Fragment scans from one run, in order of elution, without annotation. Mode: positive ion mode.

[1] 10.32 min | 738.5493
m/z	intensidad
117.089	17
157.120	10
175.132	11
184.073	98
185.078	13
186.081	9
233.174	12
291.211	9
389.249	7
425.316	5
505.346	8
599.507	8
621.417	8
738.548	100

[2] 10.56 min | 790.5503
m/z	intensidad
146.984	6
157.123	8
161.113	5
164.006	11
184.071	100
185.079	20
233.168	5
605.542	9
649.510	6
651.524	6
651.552	8
652.521	5
787.619	7
790.549	6

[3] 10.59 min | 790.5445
m/z	intensidad
145.991	5
164.010	14
184.073	100
186.079	10
205.143	5
231.149	5
233.173	5
265.257	5
341.210	5
605.553	10
649.522	5
651.543	11
747.494	6
790.545	8

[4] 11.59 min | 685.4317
m/z	intensidad
619.473	3
685.438	100

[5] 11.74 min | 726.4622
m/z	intensidad
685.434	100
686.439	46
687.439	12

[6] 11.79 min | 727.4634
m/z	intensidad
685.430	100
686.437	51
687.439	13

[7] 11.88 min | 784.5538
m/z	intensidad
124.089	7
146.988	8
158.968	4
184.042	6
184.074	100
187.047	4
201.120	6
447.294	6
505.337	6
560.526	5
597.482	5
599.506	8
723.500	9
782.566	11

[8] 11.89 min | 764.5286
m/z	intensidad
90.975	10
101.072	29
117.093	11
157.124	10
158.963	27
184.075	44
185.077	9
226.951	100
325.218	9
438.280	9
447.296	19
560.503	14
561.498	8
761.586	11

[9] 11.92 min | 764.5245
m/z	intensidad
101.071	10
157.125	13
158.121	6
158.962	16
184.068	15
185.076	8
226.951	100
247.827	6
351.221	6
554.360	6
560.499	34
737.502	9
760.582	7
762.641	6

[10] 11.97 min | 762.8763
m/z	intensidad
90.977	10
101.067	9
158.962	41
175.132	14
184.074	65
197.106	11
226.950	100
233.179	8
447.300	7
560.503	16
561.493	10
561.528	9
692.518	8
760.600	8

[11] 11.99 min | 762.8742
m/z	intensidad
90.977	6
101.070	6
115.070	6
117.095	9
158.964	16
175.130	8
184.073	49
226.953	100
227.950	8
233.184	6
244.165	6
255.153	6
560.507	16
760.598	13

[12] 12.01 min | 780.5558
m/z	intensidad
87.043	9
146.982	26
157.125	10
184.049	12
184.073	100
244.164	8
389.246	7
447.287	8
560.495	8
561.509	8
562.508	8
599.498	9
723.482	19
724.500	7

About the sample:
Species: Mus musculus
Instrument: maXis
Health: healthy
Method: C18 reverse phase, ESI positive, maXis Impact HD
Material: colon
Background: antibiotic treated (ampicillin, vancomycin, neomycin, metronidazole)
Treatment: vehicle gavage
Extract: methanol-water (7:3)
Project: Antibiotic Mice All Tissue
